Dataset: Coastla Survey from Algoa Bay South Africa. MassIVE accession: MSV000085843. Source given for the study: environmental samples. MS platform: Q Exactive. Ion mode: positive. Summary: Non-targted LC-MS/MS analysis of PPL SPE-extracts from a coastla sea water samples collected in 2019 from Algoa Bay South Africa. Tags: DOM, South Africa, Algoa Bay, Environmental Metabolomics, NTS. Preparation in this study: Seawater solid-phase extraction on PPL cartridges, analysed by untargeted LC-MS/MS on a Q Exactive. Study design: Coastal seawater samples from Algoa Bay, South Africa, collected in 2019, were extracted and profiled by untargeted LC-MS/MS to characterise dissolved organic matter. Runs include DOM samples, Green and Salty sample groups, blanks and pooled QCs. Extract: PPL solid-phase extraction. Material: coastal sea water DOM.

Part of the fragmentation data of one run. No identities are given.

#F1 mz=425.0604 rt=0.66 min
[80.9484,47]
[82.9454,37]
[165.0010,4]
[203.0524,11]
[250.8031,3]
[306.7648,4]
[308.7619,11]
[365.1051,100]
[367.1106,10]

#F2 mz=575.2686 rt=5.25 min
[152.1074,7]
[168.1483,2]
[170.1166,3]
[194.1286,11]
[209.0674,4]
[212.1393,15]
[220.1077,12]
[237.0618,30]
[238.1181,14]
[255.1451,6]
[262.0933,62]
[289.1057,4]
[290.0883,3]
[320.1534,2]
[500.2335,5]
[526.2135,3]
[544.2264,100]
[575.2676,3]

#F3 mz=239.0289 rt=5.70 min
[89.0603,14]
[95.0862,7]
[107.0857,7]
[109.1013,5]
[119.0853,7]
[121.1014,6]
[123.0809,16]
[133.0855,5]
[133.1015,6]
[135.1171,5]
[151.1118,6]
[165.0893,5]
[175.1115,7]
[179.1071,9]
[181.0870,6]
[193.1212,7]
[221.1178,8]
[239.0289,100]

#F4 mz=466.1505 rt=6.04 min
[144.0444,11]
[154.0651,11]
[168.0682,3]
[181.0758,3]
[324.1129,4]
[334.0976,7]
[352.1078,100]
[370.1182,16]
[466.1515,2]

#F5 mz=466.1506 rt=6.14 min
[144.0445,8]
[154.0651,10]
[168.0682,3]
[209.0707,3]
[324.1129,4]
[334.0967,5]
[352.1078,100]
[370.1192,16]
[466.1526,3]

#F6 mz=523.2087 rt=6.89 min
[144.0443,13]
[154.0650,9]
[168.0685,2]
[324.1126,5]
[334.0977,6]
[352.1078,100]
[370.1184,21]
[464.1353,65]

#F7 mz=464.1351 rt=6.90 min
[144.0444,19]
[154.0651,15]
[168.0679,3]
[170.0603,3]
[181.0757,3]
[183.0551,3]
[209.0709,2]
[296.1178,3]
[324.1130,7]
[334.0973,9]
[352.1078,100]
[370.1185,15]
[464.1356,15]

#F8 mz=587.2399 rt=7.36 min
[105.0339,10]
[144.0444,4]
[211.0507,4]
[249.0297,4]
[250.0376,10]
[366.0874,9]
[378.1100,9]
[384.0987,5]
[392.0900,6]
[406.1052,9]
[412.0923,13]
[454.1396,9]
[455.1496,7]
[482.1362,12]
[483.1445,15]
[511.1404,100]
[528.1661,12]
[529.1512,38]

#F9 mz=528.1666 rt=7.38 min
[105.0337,13]
[144.0446,9]
[211.0501,7]
[218.0963,8]
[249.0296,6]
[250.0375,13]
[273.1017,7]
[338.0911,6]
[366.0875,12]
[378.1112,10]
[392.0908,13]
[406.1057,9]
[412.0928,14]
[454.1411,17]
[455.1502,12]
[482.1376,16]
[483.1446,16]
[511.1397,100]

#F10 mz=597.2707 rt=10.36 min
[109.0997,6]
[115.0850,6]
[121.0996,3]
[133.0995,2]
[395.2235,4]
[409.2024,4]
[423.2169,3]
[449.1943,3]
[455.2456,3]
[477.2255,6]
[479.2411,3]
[506.2307,12]
[509.2592,4]
[510.2238,6]
[517.3705,8]
[537.2496,39]
[569.2759,100]
[597.2709,91]

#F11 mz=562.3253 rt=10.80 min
[77.0060,17]
[89.0603,7]
[91.0580,5]
[95.0164,65]
[117.0733,10]
[121.0318,13]
[145.0680,46]
[147.0472,100]
[161.0993,7]
[165.0578,9]
[189.0942,22]
[191.0734,16]
[221.0843,4]
[233.1204,3]
[235.0995,8]
[239.0949,8]
[265.1106,3]
[365.1987,8]

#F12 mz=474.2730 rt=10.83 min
[77.0060,15]
[89.0603,7]
[91.0580,3]
[95.0164,48]
[117.0733,4]
[121.0317,6]
[145.0679,30]
[147.0472,32]
[161.0991,4]
[165.0578,2]
[189.0941,100]
[235.0995,4]
[236.1492,2]
[239.0948,4]
[277.1465,29]

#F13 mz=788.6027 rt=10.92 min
[81.0706,4]
[84.0814,3]
[95.0864,4]
[107.0858,3]
[144.1020,17]
[162.1133,5]
[165.1279,3]
[184.0734,10]
[191.1437,3]
[236.1492,94]
[289.2180,4]
[313.2754,3]
[339.2910,3]
[482.3828,10]
[500.3948,17]
[506.3473,18]
[524.3575,33]
[788.6039,100]

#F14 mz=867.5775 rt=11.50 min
[79.0545,4]
[205.9303,6]
[346.2748,7]
[507.2763,24]
[521.2924,6]
[523.3104,12]
[549.3217,10]
[550.2879,8]
[551.3028,47]
[577.3166,59]
[594.3189,55]
[595.3273,100]
[610.6927,5]
[682.3635,6]
[867.5818,67]

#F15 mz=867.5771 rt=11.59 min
[307.1951,2]
[347.9680,2]
[463.2517,5]
[477.2642,5]
[489.2617,5]
[507.2778,22]
[521.2944,11]
[523.3085,10]
[536.2743,3]
[549.3225,8]
[550.2946,4]
[551.3016,41]
[567.3349,3]
[577.3180,61]
[594.3208,40]
[595.3283,100]
[867.5776,52]

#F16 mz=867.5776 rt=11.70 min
[459.9519,3]
[463.2502,5]
[477.2604,4]
[489.2679,5]
[507.2754,16]
[521.2905,10]
[523.3070,9]
[536.2784,3]
[549.3218,10]
[551.3021,36]
[565.2836,3]
[567.3312,3]
[577.3170,50]
[579.3007,3]
[594.3199,49]
[595.3278,100]
[655.4727,3]
[867.5768,63]

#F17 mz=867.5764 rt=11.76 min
[81.0706,4]
[91.9473,3]
[256.8738,2]
[463.2535,5]
[489.2658,6]
[507.2756,20]
[521.2910,7]
[523.3045,5]
[536.2761,3]
[549.3209,11]
[551.3018,36]
[562.3013,3]
[567.3297,4]
[577.3176,52]
[594.3188,56]
[595.3276,100]
[764.8697,3]
[867.5778,93]

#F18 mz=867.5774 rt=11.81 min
[81.0705,4]
[140.8380,2]
[451.2888,3]
[462.8283,3]
[463.2496,5]
[477.2645,4]
[489.2622,6]
[507.2757,24]
[521.2911,10]
[523.3070,7]
[549.3239,12]
[551.3019,39]
[565.2755,3]
[567.3324,4]
[577.3179,60]
[594.3193,52]
[595.3276,100]
[867.5778,61]

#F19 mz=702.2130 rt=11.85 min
[91.0579,83]
[149.0446,11]
[167.0555,22]
[223.0637,40]
[225.0427,29]
[227.0218,12]
[268.9779,17]
[281.0511,12]
[285.0092,67]
[297.0829,8]
[299.0618,61]
[303.0206,10]
[324.9861,10]
[355.0698,100]
[359.0285,61]
[371.1022,26]
[373.0794,9]
[429.0883,21]

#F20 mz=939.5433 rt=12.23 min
[89.0769,6]
[139.8307,7]
[146.1937,5]
[165.9514,7]
[509.0083,6]
[514.1821,11]
[525.2113,28]
[526.2166,31]
[543.2230,8]
[555.1902,10]
[556.1945,47]
[601.2311,50]
[602.2318,100]
[629.2235,53]
[633.6846,7]
[698.2303,8]
[712.6040,8]
[756.9827,6]

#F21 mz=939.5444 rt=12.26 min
[95.9704,4]
[145.8339,5]
[277.0543,4]
[469.1875,8]
[475.5719,5]
[513.1761,8]
[514.1780,11]
[525.2139,18]
[526.2173,34]
[555.1883,13]
[556.1924,45]
[601.2272,49]
[602.1403,8]
[602.2314,100]
[629.2231,45]
[746.7617,5]

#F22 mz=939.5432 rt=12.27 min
[136.0521,5]
[384.9456,6]
[479.9970,5]
[497.1815,9]
[513.1757,17]
[514.1806,11]
[525.2142,25]
[526.2187,35]
[543.2212,7]
[555.1854,11]
[556.1932,51]
[556.3366,6]
[574.2462,7]
[585.1980,5]
[587.2100,7]
[601.2301,57]
[602.2323,100]
[629.2244,33]

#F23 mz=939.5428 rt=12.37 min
[491.5227,6]
[497.1824,8]
[513.1721,10]
[514.1786,13]
[525.2147,23]
[526.2112,36]
[555.1868,11]
[556.1943,70]
[574.2452,10]
[601.2305,61]
[602.2323,100]
[629.2253,53]
[661.2480,9]
[897.5788,7]

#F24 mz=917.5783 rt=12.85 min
[148.9564,5]
[377.4073,6]
[465.2273,7]
[469.9611,5]
[503.2420,5]
[505.2213,9]
[521.2211,19]
[537.2457,5]
[565.2410,9]
[579.2606,100]
[581.2345,8]
[607.2523,13]
[623.2520,11]
[638.2704,21]
[639.1816,7]
[639.2817,79]
[901.0125,5]
[917.5724,25]

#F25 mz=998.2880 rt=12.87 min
[91.0579,66]
[149.0446,17]
[167.0559,18]
[223.0649,13]
[225.0423,26]
[239.0948,10]
[268.9781,19]
[281.0508,13]
[285.0096,65]
[299.0618,76]
[303.0216,16]
[342.9950,8]
[355.0696,100]
[355.1108,8]
[359.0285,75]
[371.1033,21]
[373.0801,11]
[429.0900,31]

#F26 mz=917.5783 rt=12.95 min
[91.9478,5]
[475.2166,4]
[505.2245,5]
[521.2195,16]
[537.2473,5]
[565.2388,6]
[579.2600,100]
[581.2382,6]
[607.2522,9]
[623.2467,9]
[638.2759,23]
[639.2828,80]
[649.4642,4]
[667.2466,4]
[701.2230,4]
[859.5283,4]
[907.0410,4]
[917.5779,31]

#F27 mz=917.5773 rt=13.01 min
[135.0287,2]
[150.1618,3]
[167.1509,3]
[383.9379,3]
[505.2250,5]
[506.2321,5]
[521.2197,18]
[547.2241,3]
[554.5649,3]
[565.2485,5]
[579.2595,100]
[581.2396,9]
[597.2779,3]
[607.2540,11]
[623.2478,8]
[638.2729,23]
[639.2818,82]
[917.5813,20]

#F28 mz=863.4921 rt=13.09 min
[168.9545,1]
[182.9697,2]
[198.9659,4]
[228.9762,3]
[270.9854,18]
[286.9824,3]
[288.9972,5]
[301.2123,5]
[313.2760,2]
[325.2096,6]
[329.0276,25]
[481.3147,1]
[583.2519,45]
[585.2492,1]
[607.2526,24]
[637.4774,6]
[783.6268,1]
[863.4910,100]
